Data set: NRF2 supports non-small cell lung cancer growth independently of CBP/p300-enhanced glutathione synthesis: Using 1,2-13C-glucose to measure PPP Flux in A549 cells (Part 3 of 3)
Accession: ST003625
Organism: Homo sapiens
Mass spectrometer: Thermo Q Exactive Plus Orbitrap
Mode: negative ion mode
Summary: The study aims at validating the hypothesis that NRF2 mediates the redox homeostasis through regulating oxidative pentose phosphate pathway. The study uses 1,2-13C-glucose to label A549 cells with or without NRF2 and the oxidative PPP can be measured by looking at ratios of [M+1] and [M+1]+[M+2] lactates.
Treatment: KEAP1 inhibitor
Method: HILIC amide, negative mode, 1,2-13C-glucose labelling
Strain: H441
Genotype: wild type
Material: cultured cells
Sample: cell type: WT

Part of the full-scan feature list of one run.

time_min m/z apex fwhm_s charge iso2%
1.41 260.780 8.7e5 12 - -
1.41 256.784 7.4e5 12 - -
1.41 301.683 7.2e5 10 - -
1.41 394.817 5.7e5 12 - -
1.41 311.698 3.5e5 9 - -
1.41 249.100 3.3e5 11 - -
1.41 250.166 3.1e5 12 - -
1.41 99.019 2.9e5 8 - -
1.41 179.055 2.9e5 27 - -
1.42 264.945 4.1e5 3 - -
1.42 182.840 2.9e5 8 - -
1.42 349.997 3.5e5 7 1 -
1.43 303.681 8.5e5 10 - -
1.43 146.907 6.2e5 2 - -
1.43 313.696 3.7e5 9 - -
1.44 272.069 4.4e5 7 - -
1.44 182.824 1.3e6 10 - -
1.44 181.842 1.1e6 9 - -
1.44 184.822 6.4e5 10 - -
1.44 146.907 6.3e5 3 - -
1.44 176.849 5.0e5 9 - -
1.44 270.071 4.8e5 7 - -
1.44 61.987 2.3e6 2 - -
1.44 168.998 7.3e5 9 - -
1.44 220.766 3.2e5 12 - -
1.45 222.764 6.5e5 12 - -
1.46 65.013 2.3e6 4 - -
1.47 392.820 1.7e6 12 - -
1.47 390.821 1.3e6 11 - -
1.47 224.763 6.1e5 12 - -
1.50 134.894 1.7e6 7 - -
1.52 61.987 3.3e6 2 - -
1.52 146.907 7.0e5 1 - -
1.52 154.993 3.5e5 42 - -
1.52 99.044 6.3e5 5 - -
1.53 241.217 5.0e5 119 - -
1.53 248.846 3.1e5 10 - -
1.54 158.938 8.9e5 21 - -
1.54 134.046 8.6e5 3 - -
1.54 269.249 5.3e5 117 - -
1.55 281.249 4.4e5 50 - -
1.55 272.883 3.1e5 17 - -
1.55 142.019 3.0e5 35 - -
1.57 135.970 7.7e5 21 - -
1.58 134.046 7.6e5 1 - -
1.58 166.050 2.5e6 5 1 -
1.58 172.957 8.4e5 7 - -
1.58 249.098 2.8e5 5 - -
1.59 122.975 1.2e6 18 - -
1.59 111.019 9.3e5 6 1 17
1.59 112.984 6.2e5 49 - -
1.59 127.039 3.1e5 16 - -
1.59 119.016 1.0e6 22 - -
1.60 232.925 4.7e5 6 - -
1.60 157.050 3.0e5 14 - -
1.60 128.016 2.9e5 11 - -
1.60 241.084 2.9e5 7 - -
1.60 87.044 1.4e6 17 - -
1.60 275.069 8.2e5 12 - -
1.60 134.046 7.9e5 4 1 -
1.60 133.041 4.4e5 17 - -
1.61 148.906 4.7e5 10 - -
1.61 90.018 3.6e6 1 - -
1.61 208.934 4.4e5 11 - -
1.61 115.014 1.2e6 2 - -
1.61 119.016 1.0e6 2 - -
1.62 125.899 9.4e5 11 - -
1.62 65.013 2.4e6 11 - -
1.63 87.008 1.5e6 1 - -
1.63 89.014 1.4e6 1 - -
1.64 119.016 9.6e5 27 1 -
1.65 87.008 2.9e6 1 - -
1.65 131.034 9.3e5 18 - -
1.65 89.051 4.4e5 17 - -
1.66 61.017 5.0e6 2 - -
1.67 181.014 8.1e5 6 - -
1.67 174.996 6.9e5 12 - -
1.67 249.101 3.0e5 3 - -
1.68 134.046 7.3e5 5 - -
1.68 236.879 4.8e5 30 - -
1.68 147.946 1.0e6 4 - -
1.68 202.108 3.4e5 17 - -
1.68 137.986 7.3e5 3 - -
1.69 238.877 4.7e5 30 - -
1.70 146.965 2.8e6 12 - -
1.70 147.976 3.0e5 14 - -
1.70 103.955 5.8e5 37 - -
1.70 148.906 4.7e5 5 - -
1.70 61.017 5.0e6 6 - -
1.71 94.980 1.4e6 1 - -
1.71 426.839 4.9e5 17 - -
1.71 101.023 3.7e5 9 - -
1.72 149.944 5.0e5 53 - -
1.72 148.906 4.9e5 2 - -
1.73 316.035 4.3e5 24 - -
1.74 123.901 2.5e6 12 - -
1.74 89.014 4.3e6 7 - -
1.74 221.045 3.5e5 3 - -
1.75 200.129 3.3e5 6 - -
1.75 125.899 9.4e5 6 - -
1.76 168.066 9.3e5 13 - -
1.76 179.958 4.8e5 7 - -
1.76 294.800 3.9e5 16 - -
1.76 148.906 4.9e5 2 - -
1.76 261.016 2.8e5 6 - -
1.77 123.901 2.4e6 3 - -
1.77 146.907 1.1e6 32 - -
1.77 242.043 3.3e5 6 - -
1.77 171.065 2.9e5 12 - -
1.77 117.928 9.8e5 2 - -
1.77 428.837 5.5e5 17 - -
1.77 270.073 3.9e5 6 - -
1.77 560.876 5.0e5 33 - -
1.77 134.864 4.3e5 7 - -
1.78 132.867 8.2e5 9 - -
1.78 215.023 5.5e5 6 - -
1.79 134.046 6.0e5 2 - -
1.79 292.802 3.3e5 17 - -
1.80 65.013 2.4e6 5 1 -
1.80 134.894 1.4e6 3 - -
1.80 207.988 4.5e5 18 - -
1.80 203.056 3.9e5 20 - -
1.81 176.038 2.8e6 26 - -
1.81 98.060 7.4e5 24 - -
1.81 272.930 2.9e5 8 - -
1.81 103.002 2.9e5 15 - -
1.81 203.868 4.3e6 30 - -
1.81 207.865 8.9e5 24 - -
1.81 134.046 6.1e5 2 - -
1.81 92.022 5.5e5 23 - -
1.81 136.891 4.0e5 4 - -
1.81 219.001 3.1e5 18 - -
1.82 205.867 4.2e6 29 - -
1.82 339.904 2.9e6 35 - -
1.82 118.926 3.6e5 8 - -
1.82 189.943 3.3e5 7 - -
1.82 402.082 5.1e5 17 1 -
1.83 203.026 3.0e6 24 - -
1.83 122.975 1.3e6 4 - -
1.83 96.975 7.8e5 5 - -
1.83 249.100 3.0e5 11 - -
1.83 201.076 2.8e5 6 - -
1.84 401.078 1.9e6 25 - -
1.84 236.953 6.3e5 6 - -
1.84 429.073 5.3e5 19 - -
1.84 202.023 4.7e5 23 - -
1.84 342.908 7.1e5 5 1 -
1.84 115.938 4.2e5 51 - -
1.86 134.046 6.6e5 6 - -
1.86 61.017 3.9e6 1 - -
1.86 200.016 5.9e5 19 - -
1.87 216.853 3.3e5 5 - -
1.87 248.847 3.1e5 9 - -
1.87 143.070 2.8e5 2 - -
1.87 194.905 4.3e6 11 - -
1.87 195.905 6.8e5 10 1 -
1.87 148.906 5.4e5 13 - -
1.88 172.021 7.5e5 25 - -
1.90 99.008 5.0e5 5 - -
1.90 238.913 7.6e5 12 - -
1.90 105.954 3.2e5 34 - -
1.90 65.013 2.3e6 4 - -
1.91 267.884 3.7e5 23 - -
1.92 159.938 1.1e6 18 - -
1.93 88.011 4.8e5 20 - -
1.93 180.949 3.8e5 18 - -
1.93 160.935 4.8e6 13 - -
1.93 161.935 5.6e5 14 - -
1.95 65.013 1.7e6 2 - -
1.95 178.951 7.7e5 20 - -
1.95 165.018 7.0e5 13 - -
1.95 61.987 2.8e6 3 - -
1.96 147.946 1.1e6 22 - -
1.96 338.971 3.4e5 14 - -
1.96 230.013 3.1e5 12 - -
1.97 143.070 2.8e5 38 - -
1.97 122.975 1.0e6 4 - -
1.97 269.882 3.5e5 20 - -
1.98 233.103 4.0e6 5 1 -
1.98 90.045 6.0e5 4 - -
1.98 277.110 5.1e5 4 - -
1.98 255.100 3.8e5 7 - -
1.98 119.034 3.0e5 16 - -
1.99 89.014 5.0e6 2 1 -
1.99 137.035 1.7e6 2 - -
1.99 195.078 1.4e6 6 1 11
1.99 453.228 4.4e5 8 1 -
1.99 193.071 4.3e5 6 - -
1.99 105.016 3.9e5 10 - -
1.99 286.105 3.3e5 5 - -
2.00 148.906 4.3e5 4 - -
2.01 61.987 2.6e6 2 - -
2.01 135.970 8.7e5 27 - -
2.01 112.954 4.2e5 20 - -
2.02 89.014 4.5e6 2 - -
2.03 61.987 2.9e6 2 - -
2.03 249.100 3.1e5 11 - -
2.03 137.035 4.0e6 5 1 -
2.03 93.045 8.1e5 5 - -
2.04 186.000 3.0e5 3 - -
